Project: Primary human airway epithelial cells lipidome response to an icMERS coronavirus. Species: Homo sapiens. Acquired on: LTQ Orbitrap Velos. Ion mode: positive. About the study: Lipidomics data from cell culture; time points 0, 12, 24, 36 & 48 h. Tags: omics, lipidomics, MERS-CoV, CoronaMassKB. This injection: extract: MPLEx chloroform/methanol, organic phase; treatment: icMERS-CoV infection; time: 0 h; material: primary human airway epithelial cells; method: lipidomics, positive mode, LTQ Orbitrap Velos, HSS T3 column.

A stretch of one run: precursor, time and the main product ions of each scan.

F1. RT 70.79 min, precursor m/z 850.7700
549.653	356
550.628	999
551.612	993
575.633	78
576.635	299
577.652	471
578.645	401
579.626	394
603.659	63
604.642	258
605.674	355
832.911	45
833.909	411

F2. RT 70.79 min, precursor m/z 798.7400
95.085	76
97.101	28
109.101	45
123.117	43
184.073	37
211.205	49
212.209	24
239.236	61
240.240	65
497.445	27
523.471	270
524.474	922
525.477	999
538.490	31
539.491	33
551.502	100
552.505	491
553.508	565

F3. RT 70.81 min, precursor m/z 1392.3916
658.512	308
758.177	394
762.893	271
768.734	280
779.858	584
786.103	458
789.735	689
807.836	332
809.002	277
819.005	302
906.177	304
1024.280	432
1080.050	400
1185.322	424
1218.296	303
1334.595	271
1352.253	386
1375.509	999

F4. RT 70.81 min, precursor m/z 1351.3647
281.077	238
299.129	63
325.049	160
326.967	85
341.088	366
342.100	83
355.190	871
356.173	442
429.129	999
430.165	389
503.214	429
504.187	116
651.528	58
1013.216	58
1096.424	61
1307.236	82
1318.083	85
1333.263	98

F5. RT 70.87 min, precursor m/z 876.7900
575.700	310
576.647	999
577.599	994
578.588	34
603.686	134
604.687	459
605.646	539
606.415	21
841.890	29
858.835	44
859.920	404

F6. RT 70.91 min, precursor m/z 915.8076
589.756	117
606.656	107
614.663	116
615.830	170
616.706	240
617.689	106
629.695	103
630.735	127
633.778	146
644.662	124
830.866	194
855.731	168
859.882	178
880.032	115
880.953	109
897.344	692
898.058	802
899.037	999

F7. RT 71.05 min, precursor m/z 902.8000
574.661	22
575.654	34
576.660	98
577.651	100
578.699	29
579.775	20
601.681	245
602.701	865
603.681	999
604.687	545
605.677	523
629.690	38
630.742	88
631.714	101
867.958	137
885.111	151
885.981	893
886.828	27

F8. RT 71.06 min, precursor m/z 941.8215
575.900	63
604.670	69
635.789	63
641.784	82
644.777	76
857.065	176
870.018	76
881.911	388
882.832	86
883.944	164
886.137	63
895.049	78
906.147	62
906.969	61
909.290	73
923.273	525
924.229	999
925.050	558

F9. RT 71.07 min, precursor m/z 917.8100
575.693	197
577.741	137
597.718	136
601.781	145
603.666	220
611.647	248
625.688	406
634.821	167
635.672	999
636.707	243
649.791	220
661.755	191
663.795	164
858.024	232
882.615	170
899.377	247
900.137	442
901.074	253

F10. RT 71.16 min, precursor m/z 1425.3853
325.057	233
341.060	586
342.116	172
343.194	177
355.174	999
356.235	448
357.182	165
429.303	978
430.156	489
431.286	517
503.299	652
504.297	300
505.255	176
849.723	207
851.675	165
1171.623	218
1393.065	232
1408.801	168

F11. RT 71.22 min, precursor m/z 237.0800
116.968	429
134.978	56
195.036	999
237.083	126

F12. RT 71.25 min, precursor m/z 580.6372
562.769	999
563.786	448

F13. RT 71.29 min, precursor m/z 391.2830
71.102	150
113.069	355
148.976	911
167.005	212
260.108	26
261.090	173
279.124	999
279.769	39
373.392	36

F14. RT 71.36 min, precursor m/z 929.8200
577.654	56
578.643	46
603.709	123
604.703	326
605.704	434
606.707	273
623.655	46
627.665	51
628.691	173
629.698	303
630.710	269
631.719	88
632.704	66
656.726	54
657.738	49
895.000	125
912.028	327
912.981	999

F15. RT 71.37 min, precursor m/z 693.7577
184.135	41
273.296	48
301.343	50
352.414	48
357.431	94
423.425	42
608.656	30
619.748	32
629.773	44
633.602	78
634.654	42
635.650	58
647.800	47
658.806	49
662.093	29
674.893	182
676.007	576
676.864	999

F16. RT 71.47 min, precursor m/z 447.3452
85.080	214
99.078	153
141.085	787
149.015	91
289.172	999
307.205	394
429.486	67
430.488	37
431.150	72

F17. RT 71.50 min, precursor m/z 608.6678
296.379	209
352.450	257
590.805	999
591.804	288

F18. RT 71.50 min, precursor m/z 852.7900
550.682	37
551.698	231
552.669	566
553.642	589
577.712	249
578.696	863
579.659	999
580.751	27
606.700	31
607.688	44
835.166	24
835.958	153

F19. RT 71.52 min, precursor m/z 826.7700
523.657	24
524.631	75
525.651	80
551.779	284
552.712	919
553.613	999
554.350	56
580.691	59
581.669	92

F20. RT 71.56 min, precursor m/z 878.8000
576.747	31
577.665	293
578.678	965
579.647	999
580.492	25
603.614	100
604.685	347
605.676	481
606.728	31
607.651	23
861.342	31
861.997	240

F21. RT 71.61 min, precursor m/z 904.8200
577.628	23
603.718	272
604.699	897
605.666	999
606.599	28
631.801	23
870.016	24
887.331	45
887.988	272

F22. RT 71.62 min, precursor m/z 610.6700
591.937	999
592.923	92

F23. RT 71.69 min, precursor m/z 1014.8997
603.720	104
604.900	114
623.685	56
633.713	98
649.810	92
715.984	79
899.381	55
916.129	61
948.131	51
954.904	217
958.299	54
973.377	64
974.008	47
976.610	62
979.013	89
980.443	69
997.153	999
998.503	197

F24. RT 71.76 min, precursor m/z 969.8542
603.833	80
629.830	49
630.725	76
631.803	73
643.680	50
649.803	76
650.747	78
668.752	52
688.804	54
884.977	141
909.195	74
910.144	206
933.550	57
934.169	90
935.062	49
951.202	512
952.142	999
953.037	555

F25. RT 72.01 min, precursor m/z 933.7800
599.614	303
600.644	48
605.736	61
623.649	49
625.657	183
627.681	559
628.692	70
629.694	98
649.653	764
650.652	138
651.656	999
652.647	140
653.655	90
677.705	383
678.740	62
679.750	61
916.034	79
916.961	50

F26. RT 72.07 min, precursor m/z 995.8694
543.639	49
604.857	51
722.030	63
743.161	52
785.787	61
906.252	83
908.202	73
909.516	79
910.958	229
936.003	331
938.010	116
952.304	55
960.265	95
961.078	55
966.312	82
968.383	50
978.131	999
979.114	236

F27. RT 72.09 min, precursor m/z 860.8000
267.324	135
561.638	419
563.707	182
575.620	195
576.612	190
577.680	248
578.657	218
587.709	160
589.737	652
594.809	148
601.860	107
602.687	209
603.643	580
604.620	339
802.830	98
842.201	212
843.167	999
843.967	958

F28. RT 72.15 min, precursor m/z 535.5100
121.126	116
123.082	160
127.099	96
149.187	71
219.214	214
237.263	621
281.253	617
295.338	220
296.349	999
307.358	251
477.477	130
503.281	79
516.891	106
517.617	831
518.594	222
519.400	120

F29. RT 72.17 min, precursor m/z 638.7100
619.957	999
620.972	92

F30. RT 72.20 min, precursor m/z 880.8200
551.716	42
552.644	113
553.641	86
577.706	258
578.699	773
579.685	999
580.689	756
581.669	705
605.725	190
606.727	698
607.712	774
863.140	40
863.991	199

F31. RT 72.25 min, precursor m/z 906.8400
95.085	239
97.101	145
109.101	167
111.117	91
121.101	121
123.117	77
135.117	116
265.252	196
266.256	134
578.522	147
579.523	154
603.533	113
604.537	420
605.543	665
606.553	885
607.556	999
632.568	93
633.571	151

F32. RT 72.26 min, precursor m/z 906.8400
577.644	64
578.631	173
579.624	164
603.686	133
604.684	521
605.683	813
606.681	999
607.637	986
608.427	34
631.678	37
632.687	128
633.699	141
889.105	39
889.996	281

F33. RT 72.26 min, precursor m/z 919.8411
581.709	163
592.628	306
603.739	179
605.708	410
606.679	192
616.768	167
617.719	226
620.697	454
631.749	194
632.732	225
635.717	167
662.849	350
663.782	517
667.530	204
863.955	491
901.600	180
902.210	999
903.153	344

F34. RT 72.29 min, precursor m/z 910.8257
599.672	149
600.672	73
603.717	57
604.730	37
605.724	82
606.725	59
625.712	612
626.707	318
627.699	999
628.682	478
629.502	30
653.729	133
654.729	72

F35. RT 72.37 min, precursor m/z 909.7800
599.698	111
601.702	65
603.699	72
605.731	117
606.718	39
607.803	47
608.720	49
609.734	35
625.699	732
626.680	70
627.707	999
628.751	41
653.721	148
655.705	22
892.119	24

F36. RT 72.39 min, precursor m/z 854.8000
524.638	22
551.641	182
552.646	599
553.646	629
554.596	22
579.675	227
580.683	826
581.671	999
608.765	49
609.703	60
837.095	64
837.923	20

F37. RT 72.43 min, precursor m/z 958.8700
603.676	111
604.677	144
605.683	152
606.702	91
629.708	73
630.731	197
631.733	236
632.708	249
633.730	190
656.770	157
657.733	304
658.750	579
659.735	508
660.742	118
661.817	94
924.009	146
941.038	478
942.015	999

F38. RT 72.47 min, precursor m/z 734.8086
169.152	22
181.186	21
183.123	23
184.051	40
356.390	50
715.902	34
716.987	215
717.871	999

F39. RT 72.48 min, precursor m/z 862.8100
111.976	141
125.110	161
132.939	153
248.856	189
265.251	231
273.313	183
328.312	172
336.157	172
387.453	209
499.496	228
563.501	999
577.524	316
589.517	528
591.548	174
591.609	154
605.512	211
704.945	195
746.190	160

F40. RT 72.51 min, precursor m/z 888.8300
95.086	153
160.998	107
208.250	116
286.173	117
425.133	130
488.030	124
589.518	999
603.531	453
615.542	193
629.554	151
735.741	131
753.254	111
817.486	115
846.977	128

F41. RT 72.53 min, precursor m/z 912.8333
561.672	146
563.699	88
589.811	164
603.721	47
613.776	92
615.692	89
626.670	81
627.705	133
628.666	131
629.705	831
630.683	45
653.692	47
655.732	113
855.030	59
894.087	109
895.098	256
895.994	999
896.806	59

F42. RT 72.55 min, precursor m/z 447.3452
85.078	167
99.104	173
141.102	626
149.035	52
287.822	23
289.143	999
307.201	281
429.429	75
431.257	76

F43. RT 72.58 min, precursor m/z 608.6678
296.398	203
352.486	253
590.835	999
591.833	341

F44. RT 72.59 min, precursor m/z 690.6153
97.101	999
181.221	518
184.072	763
224.772	670
298.315	906
336.363	789
378.289	731
404.006	537
427.055	627
451.257	588
519.289	595
625.138	589

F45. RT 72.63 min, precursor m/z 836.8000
523.486	92
535.614	80
537.693	581
549.692	119
551.598	288
563.634	999
565.621	315
577.673	327
579.812	115
591.680	207
776.766	200
777.866	344
778.753	125
792.959	77
801.035	95
802.008	240
819.035	936
819.979	430

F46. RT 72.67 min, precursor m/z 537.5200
127.091	48
155.184	86
169.181	47
239.281	100
281.258	555
282.222	321
297.295	108
503.032	43
504.172	309
518.509	49
520.063	999
520.881	72

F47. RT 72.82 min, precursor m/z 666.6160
369.402	999
647.955	44
648.798	78
649.795	63

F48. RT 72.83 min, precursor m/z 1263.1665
603.788	223
652.765	682
675.965	156
678.876	541
702.770	277
811.091	188
877.148	190
955.217	164
1023.099	158
1026.707	189
1052.613	182
1058.651	288
1122.953	261
1163.573	201
1203.534	206
1219.123	197
1233.151	999
1245.489	814

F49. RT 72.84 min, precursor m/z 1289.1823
678.774	371
686.048	336
705.563	335
708.025	341
741.781	494
952.162	283
1014.159	363
1038.326	278
1108.222	305
1146.230	313
1150.416	495
1234.580	418
1245.682	480
1247.691	437
1254.471	603
1271.522	611
1272.670	999
1273.556	657

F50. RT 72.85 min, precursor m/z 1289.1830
587.775	133
650.872	127
660.559	145
680.711	109
702.849	148
740.700	237
977.118	115
1115.769	226
1141.262	112
1147.474	110
1171.541	142
1211.541	119
1227.585	130
1231.601	288
1256.469	105
1270.714	344
1271.412	999
1272.154	267

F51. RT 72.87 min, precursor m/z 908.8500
524.627	27
552.628	47
553.707	33
578.660	72
579.655	105
580.685	101
581.666	82
605.752	280
606.725	913
607.684	999
608.675	336
609.698	328
633.708	46
634.691	149
635.696	195
663.844	34
891.027	36
891.989	125

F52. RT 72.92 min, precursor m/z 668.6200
324.013	44
369.364	467
370.382	999
371.452	720
412.467	39
415.113	35
440.454	29
495.930	49
498.862	30
544.734	32
608.648	42
609.863	28
610.825	84
625.521	30
632.567	37
650.582	600
651.637	206
652.412	30

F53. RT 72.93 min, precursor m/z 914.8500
563.664	479
589.714	40
591.654	26
615.674	210
627.635	21
628.693	51
629.685	134
630.652	44
631.665	67
641.738	39
655.668	89
656.679	42
657.815	134
896.117	63
897.250	166
898.017	999

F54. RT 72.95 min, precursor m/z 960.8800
576.650	209
577.632	154
603.639	210
604.687	439
605.661	307
632.711	229
633.707	173
634.764	129
658.737	242
659.741	501
660.745	962
661.742	809
687.763	184
688.839	234
689.752	228
926.009	188
943.019	346
943.994	999

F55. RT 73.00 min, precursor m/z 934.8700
578.666	171
579.642	153
604.718	210
605.697	245
606.708	287
607.710	325
608.728	255
609.735	248
631.709	229
632.751	706
633.743	999
634.732	619
635.741	611
660.785	208
661.729	346
662.763	216
663.776	255
918.019	355

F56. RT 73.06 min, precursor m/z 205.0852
107.131	66
136.121	32
149.091	999
159.166	34
163.184	464
164.058	68
171.175	37
187.183	390
188.169	163

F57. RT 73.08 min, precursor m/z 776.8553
197.249	21
300.341	27
370.431	87
758.385	62
759.817	999
760.681	20

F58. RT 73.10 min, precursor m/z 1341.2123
680.900	50
728.740	71
736.870	732
737.833	236
738.768	148
752.983	60
764.876	999
772.888	51
779.796	64
780.925	149
792.920	62
808.074	57
1089.178	54
1090.324	57
1281.427	94
1305.610	53
1323.200	430
1324.014	142

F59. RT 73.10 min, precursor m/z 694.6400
118.062	107
222.123	111
270.027	144
282.320	241
327.972	130
356.388	999
357.391	508
521.204	113
555.105	113
580.407	110
608.056	110

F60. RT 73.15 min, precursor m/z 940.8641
589.693	133
615.582	98
617.704	77
629.735	78
631.705	40
641.799	57
655.797	154
657.729	663
659.829	48
681.740	45
683.792	272
880.900	41
882.175	66
883.160	126
905.204	47
922.208	154
923.168	380
924.035	999
